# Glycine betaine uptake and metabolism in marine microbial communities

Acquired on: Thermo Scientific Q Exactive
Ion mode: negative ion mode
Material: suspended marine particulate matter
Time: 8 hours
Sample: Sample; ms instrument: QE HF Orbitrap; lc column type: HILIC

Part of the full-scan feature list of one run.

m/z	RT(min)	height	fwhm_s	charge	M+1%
65.0133	8.71	7.0e5	6	-	-
60.8695	8.71	6.5e5	5	-	-
61.1145	8.73	7.2e5	29	-	-
153.0387	8.74	1.2e6	12	-	-
61.0006	8.76	1.4e6	29	-	-
60.8695	8.77	6.6e5	4	-	-
60.9833	8.81	1.3e6	21	-	-
106.0399	8.82	6.3e6	12	1	5
109.0396	8.82	1.2e6	14	-	-
145.0511	8.82	9.7e5	8	-	-
60.8696	8.87	6.8e5	6	-	-
134.8936	8.90	2.2e6	7	-	-
169.8332	8.92	7.8e5	18	-	-
167.8359	8.92	7.2e5	19	-	-
136.8907	8.93	8.5e5	36	-	-
60.8696	8.93	7.0e5	8	-	-
134.8936	8.95	2.6e6	9	-	-
157.9074	8.96	6.4e5	16	-	-
197.8075	8.98	1.1e6	6	-	-
60.9879	9.00	4.9e6	28	-	-
92.9268	9.00	1.7e6	9	-	-
155.9103	9.00	7.5e5	18	-	-
134.8936	9.11	2.6e6	6	-	-
60.9832	9.12	9.3e5	18	-	-
61.9871	9.14	2.3e6	4	-	-
92.9269	9.17	2.8e6	47	-	-
132.8668	9.17	1.1e6	78	-	-
60.9958	9.22	3.8e6	16	-	-
61.9871	9.23	2.8e6	5	-	-
61.9871	9.33	3.4e6	7	-	-
155.0011	9.51	2.3e6	39	-	-
215.0325	9.75	1.1e6	16	1	8
187.0971	9.90	9.7e5	10	1	12
70.9449	9.96	1.5e6	23	-	-
72.9419	9.96	1.4e6	20	-	-
61.9871	10.02	6.2e6	45	-	-
96.9686	10.04	1.3e7	54	-	-
98.9657	10.04	5.1e6	51	-	-
94.9239	10.09	1.9e6	13	-	-
146.8658	10.09	1.6e6	7	-	-
144.8688	10.09	1.5e6	7	-	-
130.8882	10.10	5.6e6	6	1	10
128.8911	10.10	4.7e6	6	1	14
154.0171	10.10	3.4e6	7	1	3
134.8640	10.12	7.2e5	76	-	-
157.9074	10.12	7.1e5	5	-	-
134.8937	10.13	1.7e6	9	-	-
155.9103	10.13	8.9e5	4	-	-
106.0399	10.15	3.7e6	7	-	-
60.9829	10.15	1.1e6	10	-	-
107.0352	10.15	1.0e6	9	-	-
83.0239	10.15	8.6e5	7	-	-
145.0510	10.15	6.8e5	7	-	-
169.8333	10.15	6.7e5	5	-	-
255.2331	10.19	7.4e5	110	-	-
60.9831	10.22	1.1e6	6	-	-
115.0026	10.25	2.4e6	15	1	5
135.0289	10.25	1.7e6	13	-	-
71.0126	10.27	6.6e5	15	-	-
60.9957	10.32	6.2e6	18	-	-
167.0125	10.32	1.8e6	20	-	-
106.0399	10.33	4.4e6	5	-	-
60.9829	10.33	1.2e6	5	-	-
83.0239	10.33	1.0e6	7	-	-
109.0396	10.33	9.5e5	5	-	-
132.0557	10.33	7.2e5	9	-	-
60.9831	10.39	1.3e6	18	-	-
107.0352	10.39	1.2e6	8	-	-
60.9824	10.42	9.9e5	10	-	-
61.0013	10.48	9.4e5	8	-	-
60.9839	10.48	9.1e5	4	-	-
181.0711	10.51	1.3e6	16	-	-
253.0930	10.61	9.8e5	13	1	14
245.0432	10.62	2.0e6	11	1	8
173.0812	10.65	8.2e5	12	-	-
61.0004	10.67	1.5e6	67	-	-
60.9828	10.69	1.3e6	6	-	-
61.9871	10.72	3.0e6	30	-	-
76.9688	10.72	1.3e6	8	-	-
60.8696	10.73	6.4e5	8	-	-
94.9794	10.76	1.3e7	20	-	-
172.9572	10.76	5.6e6	14	-	-
154.9465	10.76	2.3e6	15	-	-
232.9246	10.76	6.5e5	12	-	-
208.9343	10.78	9.7e5	11	-	-
95.9790	10.78	7.0e5	19	-	-
76.9688	10.81	1.5e6	11	-	-
80.9640	10.82	1.0e6	47	-	-
109.0396	10.86	1.1e6	9	-	-
145.0510	10.86	9.8e5	12	-	-
60.8696	10.86	7.2e5	7	-	-
61.9871	10.87	3.3e6	12	-	-
60.9830	10.89	1.3e6	16	-	-
116.9274	10.89	9.2e5	48	-	-
106.0399	10.90	4.9e6	12	1	6
107.0352	10.90	2.1e6	5	-	-
132.0557	10.90	1.3e6	6	-	-
61.0009	10.94	1.3e6	8	-	-
60.9879	10.95	6.6e6	45	-	-
61.9871	10.97	3.0e6	9	-	-
124.0063	11.03	8.0e6	13	-	-
60.9958	11.07	6.5e6	50	-	-
60.9830	11.07	1.3e6	9	-	-
61.9871	11.11	2.5e6	6	-	-
128.0314	11.11	1.8e6	9	-	-
165.0186	11.24	5.3e6	14	1	9
121.0284	11.24	1.9e6	15	1	11
83.0239	11.27	1.2e6	4	-	-
61.0005	11.32	1.4e6	18	-	-
60.8696	11.32	6.9e5	10	-	-
60.9827	11.35	1.2e6	21	-	-
109.0396	11.35	1.2e6	8	-	-
83.0239	11.35	9.9e5	4	-	-
61.0018	11.39	7.9e5	6	-	-
155.0584	11.49	7.9e5	21	-	-
60.9833	11.50	1.5e6	24	-	-
106.0399	11.52	6.0e6	7	1	6
107.0352	11.52	1.9e6	7	-	-
90.9702	11.52	1.5e6	153	-	-
132.0557	11.52	1.4e6	7	-	-
109.0396	11.55	1.1e6	3	-	-
145.0510	11.55	7.7e5	7	-	-
61.0006	11.58	1.4e6	21	-	-
94.9794	11.58	1.3e6	10	-	-
60.8696	11.61	7.7e5	24	-	-
60.9832	11.63	1.3e6	9	-	-
318.0963	11.66	6.8e5	11	-	-
61.0008	11.69	1.3e6	19	-	-
94.9794	11.72	1.2e6	40	-	-
60.9958	11.83	6.9e6	31	-	-
61.0003	11.88	1.4e6	11	-	-
353.1495	11.91	3.6e6	12	-	-
341.1091	11.93	1.9e6	14	1	16
60.9837	11.96	1.0e6	7	-	-
61.0005	11.99	1.5e6	10	-	-
145.0506	12.02	7.1e5	10	-	-
351.0413	12.05	1.5e6	14	1	13
60.9831	12.10	1.3e6	11	-	-
104.0342	12.12	6.8e5	12	-	-
61.0004	12.18	1.5e6	127	-	-
60.9826	12.19	8.4e5	7	-	-
60.8697	12.19	7.2e5	6	-	-
317.0550	12.21	7.8e6	9	1	10
132.0557	12.23	1.2e6	4	-	-
168.0271	12.26	7.2e5	13	-	-
146.0450	12.27	4.7e6	10	1	6
60.9959	12.31	6.7e6	19	-	-
106.0399	12.37	5.4e6	4	-	-
107.0352	12.37	2.1e6	4	-	-
132.0557	12.37	1.4e6	4	-	-
109.0396	12.37	1.2e6	4	-	-
91.0290	12.37	9.4e5	4	-	-
145.0510	12.37	7.1e5	4	-	-
94.9794	12.43	7.9e5	79	-	-
61.9871	12.46	2.0e6	430	-	-
132.0292	12.46	7.9e5	13	-	-
60.9832	12.56	1.3e6	9	-	-
121.0434	12.59	4.3e6	10	1	5
117.0182	12.61	1.6e6	11	-	-
171.0154	12.61	7.9e5	11	-	-
60.9831	12.64	1.4e6	32	-	-
60.9958	12.67	7.2e6	60	-	-
353.1496	12.74	3.2e6	13	-	-
61.0009	12.75	1.4e6	14	-	-
90.9702	12.79	1.4e6	11	-	-
60.8696	12.87	6.9e5	7	-	-
60.9826	12.88	1.1e6	8	-	-
60.9834	12.95	1.1e6	5	-	-
60.8696	12.96	6.9e5	11	-	-
106.0399	13.01	4.3e6	9	-	-
165.0186	13.01	1.7e6	11	1	9
109.0396	13.03	1.4e6	7	-	-
83.0239	13.03	1.3e6	11	-	-
61.0012	13.03	1.1e6	6	-	-
106.0399	13.06	5.9e6	11	-	-
107.0352	13.06	2.2e6	9	-	-
145.0511	13.06	1.0e6	9	-	-
133.0133	13.14	1.4e6	13	-	-
60.9830	13.14	1.3e6	13	-	-
60.8696	13.22	6.9e5	9	-	-
106.0399	13.32	3.6e6	8	-	-
61.0009	13.36	1.3e6	19	-	-
60.9830	13.39	1.4e6	14	-	-
106.0399	13.49	7.1e6	6	-	-
107.0352	13.49	2.3e6	6	-	-
109.0396	13.49	1.9e6	6	-	-
145.0511	13.49	1.2e6	9	-	-
132.0557	13.49	1.1e6	6	-	-
91.0290	13.49	9.7e5	6	-	-
65.0133	13.49	9.1e5	4	-	-
68.0130	13.49	7.5e5	6	-	-
92.0242	13.49	6.8e5	6	-	-
120.0556	13.49	6.5e5	6	-	-
60.8696	13.56	7.6e5	13	-	-
222.9147	13.57	6.6e5	71	-	-
60.9833	13.62	1.3e6	15	-	-
60.9816	13.65	1.1e6	4	-	-
145.0510	13.67	8.9e5	4	-	-
61.0009	13.70	1.2e6	7	-	-
60.9918	13.75	6.6e8	234	-	-
131.0353	13.81	7.4e5	13	-	-
60.8696	13.86	7.2e5	9	-	-
60.9958	13.91	6.7e6	17	-	-
60.9830	13.94	1.3e6	5	-	-
95.9830	13.97	3.4e6	3	-	-
106.0399	13.98	8.8e6	6	1	5
140.9764	13.98	7.7e6	5	-	-
109.0396	13.98	2.4e6	6	-	-
132.0557	13.98	1.8e6	21	-	-
145.0510	13.98	1.5e6	5	-	-
60.9822	13.98	9.3e5	7	-	-
148.0507	13.98	9.2e5	6	-	-
131.0353	13.98	8.9e5	7	-	-
122.0349	13.98	7.6e5	6	-	-
130.0400	13.98	6.8e5	5	-	-
105.0447	13.98	6.7e5	4	-	-
123.0553	13.98	6.5e5	6	-	-
97.9582	14.02	2.1e6	3	-	-
118.9409	14.03	1.4e6	58	-	-
60.0079	14.05	1.8e6	293	-	-
60.9918	14.06	7.5e8	453	-	-
314.8770	14.06	6.8e5	19	-	-
97.0090	14.06	6.4e5	15	-	-
96.9409	14.08	1.7e6	16	-	-
96.9508	14.09	8.3e6	7	-	-
60.9879	14.09	7.6e6	210	-	-
79.9561	14.09	4.6e6	16	-	-
83.0239	14.09	1.8e6	7	-	-
292.8953	14.09	1.1e6	11	-	-
68.0130	14.09	9.1e5	9	-	-
216.9091	14.11	3.9e6	24	-	-
176.9162	14.11	1.9e6	15	-	-
96.9589	14.13	1.0e9	16	1	0
194.9269	14.13	2.0e8	16	1	0
97.9583	14.13	8.1e6	17	-	-
61.9960	14.13	1.2e6	684	-	-
96.7140	14.13	9.4e5	7	-	-
106.0399	14.14	7.0e6	7	-	-
195.9264	14.14	3.1e6	16	-	-
65.0133	14.14	1.5e6	9	-	-
330.8421	14.14	1.4e6	15	-	-
176.9968	14.14	1.0e6	7	-	-
92.0242	14.14	9.6e5	14	-	-
96.9763	14.16	1.7e6	14	-	-
61.0004	14.16	1.5e6	22	-	-
97.2047	14.17	1.2e6	14	-	-
314.8646	14.19	1.3e6	20	-	-
152.9167	14.22	7.6e5	29	-	-
60.9958	14.24	7.8e6	36	-	-
106.0399	14.25	1.0e7	4	-	-
107.0352	14.25	3.5e6	5	-	-
83.0239	14.25	2.7e6	4	-	-
109.0396	14.25	2.4e6	4	-	-
91.0290	14.25	1.9e6	6	-	-
145.0510	14.25	1.8e6	8	-	-
136.0506	14.25	9.9e5	14	-	-
120.0556	14.25	6.6e5	7	-	-
60.9830	14.27	1.5e6	10	-	-
62.9961	14.32	7.9e6	687	-	-
60.9830	14.35	1.5e6	8	-	-
106.0399	14.37	7.5e6	12	-	-
107.0352	14.37	2.8e6	6	-	-
83.0239	14.37	1.8e6	5	-	-
88.9868	14.38	2.7e6	21	-	-
60.8696	14.41	8.7e5	14	-	-
60.9830	14.46	1.2e6	14	-	-
91.0290	14.49	1.0e6	6	-	-
65.0133	14.49	9.3e5	11	-	-
163.0616	14.49	7.7e5	4	-	-
96.9684	14.49	7.0e5	5	-	-
61.0005	14.54	1.5e6	34	-	-
60.9826	14.62	1.2e6	5	-	-
61.0014	14.62	9.1e5	4	-	-
106.0399	14.64	4.7e6	16	-	-
60.9955	14.80	7.1e6	7	-	-
60.9831	14.85	1.2e6	9	-	-
145.0510	14.86	1.3e6	4	-	-
163.0617	14.86	8.0e5	4	-	-
148.0508	14.86	7.6e5	4	-	-
136.0506	14.86	7.0e5	4	-	-
60.8696	14.90	7.6e5	8	-	-
61.1145	14.96	7.4e5	18	-	-
60.9827	14.97	1.3e6	5	-	-
106.0399	14.99	6.8e6	5	1	6
107.0352	14.99	2.8e6	5	-	-
109.0396	14.99	1.9e6	5	-	-
132.0557	14.99	1.6e6	7	-	-
83.0239	14.99	1.5e6	5	-	-
145.0510	14.99	1.2e6	5	-	-
91.0290	14.99	1.1e6	5	-	-
65.0133	14.99	9.0e5	4	-	-
131.0353	14.99	8.8e5	4	-	-
61.0005	15.01	1.0e6	4	-	-
61.0006	15.07	1.5e6	33	-	-
61.0018	15.17	1.0e6	7	-	-
116.9275	15.19	8.8e5	32	-	-
60.9832	15.23	1.2e6	11	-	-
90.9702	15.31	1.5e6	83	-	-
60.9880	15.34	5.7e6	6	-	-
106.0400	15.34	4.2e6	8	-	-
109.0396	15.34	1.2e6	20	-	-
83.0239	15.34	1.1e6	8	-	-
60.9958	15.41	6.1e6	22	-	-
60.9831	15.41	1.4e6	17	-	-
60.8696	15.52	7.4e5	9	-	-
145.0511	15.57	8.6e5	9	-	-
65.0133	15.57	7.5e5	5	-	-
91.0290	15.57	7.1e5	12	-	-
60.9879	15.58	6.1e6	37	-	-
107.0352	15.63	2.0e6	15	-	-
145.0511	15.63	8.8e5	15	-	-
65.0133	15.63	7.3e5	7	-	-
60.9829	15.66	1.3e6	10	-	-
60.8695	15.68	7.1e5	7	-	-
60.9960	15.72	5.0e6	6	-	-
132.0557	15.72	9.5e5	24	-	-
60.9821	15.79	7.9e5	9	-	-
61.0005	15.80	1.4e6	27	-	-
60.9957	15.98	6.4e6	9	-	-
209.0088	15.98	6.7e5	11	-	-
61.0005	16.10	1.3e6	9	-	-
60.9957	16.12	6.0e6	8	-	-
60.9825	16.12	9.9e5	8	-	-
132.0557	16.14	8.4e5	21	-	-
107.0352	16.15	1.5e6	8	-	-
60.9830	16.20	1.3e6	18	-	-
61.1145	16.20	7.2e5	18	-	-
60.8696	16.20	7.1e5	7	-	-
90.9702	16.25	1.6e6	44	-	-
214.0705	16.25	1.5e6	688	-	-
61.0004	16.31	1.3e6	20	-	-
106.0400	16.39	4.6e6	6	-	-
83.0239	16.39	1.4e6	6	-	-
109.0397	16.39	1.3e6	5	-	-
65.0132	16.39	6.8e5	5	-	-
60.9832	16.50	1.3e6	10	-	-
60.8696	16.58	7.6e5	4	-	-
60.9830	16.59	1.4e6	8	-	-
222.9147	16.70	6.7e5	162	-	-
107.0352	16.74	2.4e6	7	-	-
145.0510	16.74	9.4e5	7	-	-
148.0507	16.74	6.9e5	9	-	-
131.0354	16.74	6.4e5	8	-	-
60.9831	16.78	1.3e6	12	-	-
83.0239	16.80	1.4e6	15	-	-
136.0507	16.80	7.1e5	7	-	-
60.9880	16.83	6.4e6	46	-	-
60.9829	16.88	1.2e6	13	-	-
145.0510	16.89	1.2e6	4	-	-
60.8696	16.93	6.8e5	9	-	-
61.0011	16.94	1.0e6	8	-	-
90.9702	16.97	1.7e6	34	-	-
109.0396	16.97	1.5e6	6	-	-
61.0005	17.02	1.4e6	50	-	-
60.9958	17.16	6.8e6	64	-	-
60.9827	17.19	1.2e6	7	-	-
60.8696	17.19	6.7e5	7	-	-
61.0007	17.24	1.4e6	13	-	-
60.8694	17.27	6.9e5	6	-	-
90.9702	17.29	1.8e6	44	-	-
106.0399	17.30	7.0e6	5	1	6
107.0352	17.30	3.4e6	5	-	-
109.0396	17.30	2.4e6	6	-	-
132.0557	17.30	1.7e6	5	-	-
145.0510	17.30	1.5e6	4	-	-
91.0290	17.30	1.2e6	5	-	-
148.0507	17.30	9.0e5	5	-	-
136.0506	17.30	8.4e5	4	-	-
92.0243	17.30	7.5e5	4	-	-
163.0617	17.30	7.0e5	5	-	-
131.0353	17.30	6.9e5	5	-	-
121.0509	17.30	6.7e5	6	-	-
122.0349	17.30	6.6e5	7	-	-
83.0239	17.32	2.7e6	5	-	-
65.0133	17.32	1.1e6	4	-	-
68.0130	17.32	1.0e6	4	-	-
82.0286	17.32	8.2e5	6	-	-
134.0350	17.32	7.6e5	6	-	-
60.8696	17.32	7.4e5	9	-	-
61.1145	17.32	7.4e5	13	-	-
60.9878	17.40	6.9e6	76	-	-
60.9829	17.56	1.4e6	9	-	-
135.9442	17.59	9.7e5	55	-	-
96.9590	17.68	1.8e7	4	-	-
60.9830	17.71	1.2e6	5	-	-
107.0352	17.76	2.4e6	21	-	-
68.0130	17.76	7.7e5	7	-	-
92.0242	17.76	6.9e5	13	-	-
60.9830	17.78	1.4e6	33	-	-
96.9590	17.89	2.6e6	4	-	-
60.8696	17.89	6.6e5	7	-	-
61.0011	17.90	1.3e6	4	-	-
145.0511	17.97	1.0e6	14	-	-
136.0507	17.97	6.4e5	10	-	-
60.9837	18.00	1.1e6	6	-	-
60.8695	18.06	7.0e5	8	-	-
61.0011	18.11	1.0e6	4	-	-
60.8696	18.14	7.2e5	8	-	-
60.9829	18.20	1.4e6	11	-	-
61.0018	18.20	1.0e6	5	-	-
